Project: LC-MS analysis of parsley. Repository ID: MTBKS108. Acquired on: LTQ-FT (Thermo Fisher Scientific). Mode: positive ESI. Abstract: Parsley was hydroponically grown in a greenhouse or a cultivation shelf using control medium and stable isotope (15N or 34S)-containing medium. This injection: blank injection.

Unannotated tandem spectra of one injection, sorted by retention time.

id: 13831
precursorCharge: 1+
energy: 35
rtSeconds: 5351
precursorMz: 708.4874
MZ: [277.268, 299.293, 321.264, 353.255, 396.996, 427.297, 490.878, 579.282, 603.289, 672.923, 689.640, 690.828, 691.435]
ab: [79, 24, 62, 57, 30, 22, 21, 148, 21, 26, 39, 164, 1000]

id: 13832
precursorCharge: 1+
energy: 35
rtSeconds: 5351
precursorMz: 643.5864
MZ: [321.082, 325.125, 347.372, 351.208, 353.161, 381.192, 423.347, 457.438, 503.228, 513.477, 531.704, 537.212, 579.292, 607.937, 625.435, 626.184, 634.009, 634.713]
ab: [472, 510, 354, 218, 222, 404, 376, 355, 403, 203, 253, 227, 228, 558, 1000, 731, 260, 252]

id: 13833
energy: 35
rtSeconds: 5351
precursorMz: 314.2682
MZ: [109.887, 154.099, 194.784, 209.223, 239.891, 243.138, 254.042, 258.259, 271.929, 272.971, 279.227, 283.252, 286.287, 296.032, 297.083, 299.226, 300.186, 305.298]
ab: [24, 25, 39, 25, 24, 23, 42, 25, 43, 149, 49, 68, 28, 1000, 719, 29, 25, 46]

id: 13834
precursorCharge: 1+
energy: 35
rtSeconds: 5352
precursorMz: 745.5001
MZ: [293.165, 351.342, 365.748, 415.221, 437.122, 452.961, 489.340, 509.439, 515.414, 527.414, 572.884, 643.155, 647.419, 683.675, 686.554, 687.902, 726.414, 727.460]
ab: [169, 267, 200, 237, 164, 169, 301, 165, 166, 252, 275, 151, 294, 171, 208, 219, 271, 1000]

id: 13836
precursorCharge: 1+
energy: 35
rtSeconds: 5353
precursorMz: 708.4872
MZ: [235.014, 277.129, 298.871, 303.113, 309.261, 315.336, 321.045, 396.319, 567.206, 579.204, 603.476, 634.276, 647.808, 648.593, 654.794, 672.846, 690.824, 691.462]
ab: [59, 77, 52, 28, 32, 39, 126, 27, 46, 92, 47, 30, 44, 33, 42, 28, 318, 1000]

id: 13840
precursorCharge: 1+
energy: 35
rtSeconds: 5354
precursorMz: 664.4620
MZ: [264.800, 277.183, 278.237, 323.348, 355.276, 402.351, 441.161, 472.407, 473.412, 480.384, 537.308, 554.229, 574.501, 592.598, 605.447, 632.250, 648.434, 649.330]
ab: [55, 69, 40, 32, 44, 41, 28, 28, 30, 27, 58, 39, 33, 37, 30, 28, 682, 1000]

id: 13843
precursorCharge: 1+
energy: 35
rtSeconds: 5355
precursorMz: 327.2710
MZ: [142.987, 156.060, 214.060, 216.241, 227.086, 228.089, 249.268, 250.216, 282.211, 292.251, 297.162, 309.103, 310.194, 311.256]
ab: [32, 37, 47, 21, 28, 45, 24, 50, 43, 28, 129, 20, 1000, 38]

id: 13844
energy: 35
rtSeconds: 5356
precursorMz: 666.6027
MZ: [277.254, 278.257, 279.142, 308.874, 349.380, 437.122, 456.238, 461.124, 466.772, 518.966, 536.275, 537.273, 591.567, 606.397, 620.288, 631.259, 648.446, 649.373]
ab: [29, 44, 56, 33, 46, 42, 29, 53, 32, 27, 46, 51, 26, 38, 31, 27, 255, 1000]

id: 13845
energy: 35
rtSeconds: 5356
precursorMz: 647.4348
MZ: [193.078, 235.276, 277.049, 367.173, 369.377, 423.223, 447.372, 479.276, 534.624, 535.402, 536.404, 555.508, 559.378, 573.334, 589.304, 591.276, 603.140, 629.662]
ab: [126, 157, 264, 123, 144, 288, 203, 145, 109, 392, 104, 103, 219, 109, 170, 1000, 373, 477]

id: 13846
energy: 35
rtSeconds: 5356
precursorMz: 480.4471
MZ: [208.001, 215.140, 266.180, 294.181, 327.268, 331.236, 338.329, 388.909, 393.323, 403.299, 417.065, 420.153, 421.294, 430.074, 444.984, 456.230, 462.411, 463.328]
ab: [66, 65, 98, 81, 111, 85, 103, 112, 132, 89, 130, 208, 84, 102, 289, 69, 1000, 285]

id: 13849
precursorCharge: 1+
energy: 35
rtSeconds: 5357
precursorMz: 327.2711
MZ: [143.000, 213.110, 214.043, 227.021, 228.178, 233.110, 268.292, 282.260, 292.054, 297.135, 310.190]
ab: [25, 30, 31, 40, 37, 26, 21, 72, 42, 125, 1000]

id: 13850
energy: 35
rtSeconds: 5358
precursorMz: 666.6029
MZ: [222.212, 322.351, 323.129, 410.095, 420.190, 422.444, 433.315, 454.057, 465.279, 515.314, 536.227, 537.344, 548.711, 592.391, 594.150, 606.704, 648.378, 649.216]
ab: [23, 63, 35, 24, 24, 28, 24, 25, 25, 25, 23, 37, 22, 34, 24, 26, 123, 1000]

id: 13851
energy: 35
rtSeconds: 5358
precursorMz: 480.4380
MZ: [198.071, 305.375, 359.345, 360.251, 401.479, 406.710, 408.338, 418.210, 419.944, 421.378, 422.357, 423.483, 429.004, 436.077, 444.387, 456.305, 462.263, 463.226]
ab: [151, 160, 133, 226, 229, 139, 147, 171, 294, 237, 533, 229, 165, 193, 144, 216, 1000, 352]

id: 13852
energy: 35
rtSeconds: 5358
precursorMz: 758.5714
MZ: [223.103, 280.803, 355.332, 365.395, 376.340, 385.440, 479.447, 496.336, 497.606, 502.395, 542.965, 563.241, 627.757, 669.592, 722.593, 726.762, 740.093, 742.855]
ab: [265, 285, 569, 333, 387, 696, 528, 356, 303, 292, 254, 343, 478, 361, 719, 436, 1000, 374]

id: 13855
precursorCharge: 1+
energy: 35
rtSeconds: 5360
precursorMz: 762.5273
MZ: [334.100, 343.073, 388.474, 457.314, 498.196, 502.599, 518.133, 559.374, 561.343, 613.099, 665.644, 677.490, 690.178, 701.658, 719.212, 726.354, 744.274, 745.204]
ab: [126, 145, 229, 137, 188, 132, 126, 259, 158, 133, 277, 184, 167, 227, 212, 242, 1000, 167]

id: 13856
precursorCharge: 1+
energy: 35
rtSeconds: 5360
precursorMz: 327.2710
MZ: [138.105, 142.991, 156.157, 213.182, 214.152, 216.034, 228.157, 242.032, 249.195, 250.209, 282.335, 292.215, 297.199, 300.328, 310.211, 311.138]
ab: [21, 22, 29, 26, 31, 23, 41, 20, 26, 59, 56, 62, 121, 23, 1000, 39]

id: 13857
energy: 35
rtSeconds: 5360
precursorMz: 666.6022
MZ: [257.124, 322.128, 421.407, 480.758, 516.160, 535.440, 536.050, 537.182, 592.235, 604.341, 605.426, 606.492, 610.397, 630.585, 633.960, 648.498, 649.253, 650.270]
ab: [22, 23, 23, 26, 34, 23, 21, 92, 39, 48, 21, 37, 37, 28, 22, 276, 1000, 27]

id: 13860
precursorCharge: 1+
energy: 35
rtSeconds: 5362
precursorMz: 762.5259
MZ: [353.168, 436.465, 457.340, 462.086, 485.234, 504.053, 644.864, 650.337, 659.555, 668.015, 674.537, 703.499, 714.956, 725.549, 727.005, 739.846, 744.250, 745.158]
ab: [847, 526, 464, 624, 390, 529, 928, 544, 574, 331, 304, 605, 424, 306, 1000, 336, 925, 494]

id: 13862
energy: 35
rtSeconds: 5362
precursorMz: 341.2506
MZ: [135.086, 156.986, 172.993, 183.065, 187.100, 208.942, 247.244, 295.158, 299.353, 305.351, 323.198]
ab: [34, 28, 26, 25, 28, 23, 32, 22, 21, 40, 1000]

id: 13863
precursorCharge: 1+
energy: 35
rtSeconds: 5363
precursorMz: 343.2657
MZ: [109.058, 123.060, 137.102, 247.138, 255.180, 301.253, 307.168, 324.145, 325.225]
ab: [25, 29, 29, 32, 24, 44, 73, 49, 1000]

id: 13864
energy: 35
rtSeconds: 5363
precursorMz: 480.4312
MZ: [163.043, 235.076, 306.253, 320.770, 327.255, 331.352, 334.697, 356.765, 364.388, 391.232, 393.240, 407.382, 416.748, 423.488, 431.216, 444.970, 462.333, 463.321]
ab: [133, 174, 186, 142, 126, 99, 203, 103, 114, 133, 263, 129, 140, 145, 119, 149, 1000, 292]

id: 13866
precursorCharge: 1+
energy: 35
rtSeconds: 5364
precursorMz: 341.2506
MZ: [142.965, 156.952, 159.131, 169.100, 173.128, 187.076, 209.108, 223.229, 247.231, 323.228]
ab: [30, 31, 21, 29, 27, 26, 23, 21, 34, 1000]

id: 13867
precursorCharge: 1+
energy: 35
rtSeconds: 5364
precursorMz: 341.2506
MZ: [109.045, 111.073, 123.093, 135.098, 247.287, 301.271, 307.101, 325.199, 326.004]
ab: [32, 21, 21, 24, 22, 31, 43, 1000, 28]

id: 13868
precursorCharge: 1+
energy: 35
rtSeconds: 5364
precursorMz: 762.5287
MZ: [317.184, 352.193, 353.178, 439.993, 474.545, 482.274, 506.402, 528.215, 576.285, 610.303, 623.221, 655.953, 670.347, 677.413, 702.858, 710.126, 718.609, 743.993]
ab: [272, 182, 190, 236, 242, 388, 265, 305, 218, 182, 182, 225, 218, 308, 1000, 179, 225, 521]

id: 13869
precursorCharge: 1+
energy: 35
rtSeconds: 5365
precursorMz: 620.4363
MZ: [320.849, 491.227, 515.180, 560.316, 603.211]
ab: [28, 90, 29, 24, 1000]

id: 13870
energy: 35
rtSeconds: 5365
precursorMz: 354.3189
MZ: [128.963, 295.074, 313.150, 331.073, 336.370, 337.297]
ab: [27, 65, 1000, 423, 669, 29]

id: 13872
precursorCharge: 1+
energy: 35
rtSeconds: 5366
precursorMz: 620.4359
MZ: [277.144, 309.071, 321.122, 491.159, 559.333, 603.250]
ab: [51, 29, 63, 76, 30, 1000]

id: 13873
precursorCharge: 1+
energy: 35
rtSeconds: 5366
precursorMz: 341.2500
MZ: [121.029, 157.072, 173.005, 187.011, 209.235, 247.284, 295.171, 305.322, 323.239]
ab: [24, 25, 21, 30, 21, 38, 30, 42, 1000]

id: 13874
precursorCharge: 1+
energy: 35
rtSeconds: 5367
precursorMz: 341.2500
MZ: [109.057, 123.098, 255.155, 301.260, 307.183, 325.274]
ab: [27, 29, 24, 27, 67, 1000]

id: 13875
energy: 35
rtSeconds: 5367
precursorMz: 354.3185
MZ: [129.071, 295.234, 313.201, 318.296, 326.213, 331.242, 336.255, 337.254]
ab: [33, 92, 1000, 22, 22, 332, 789, 35]
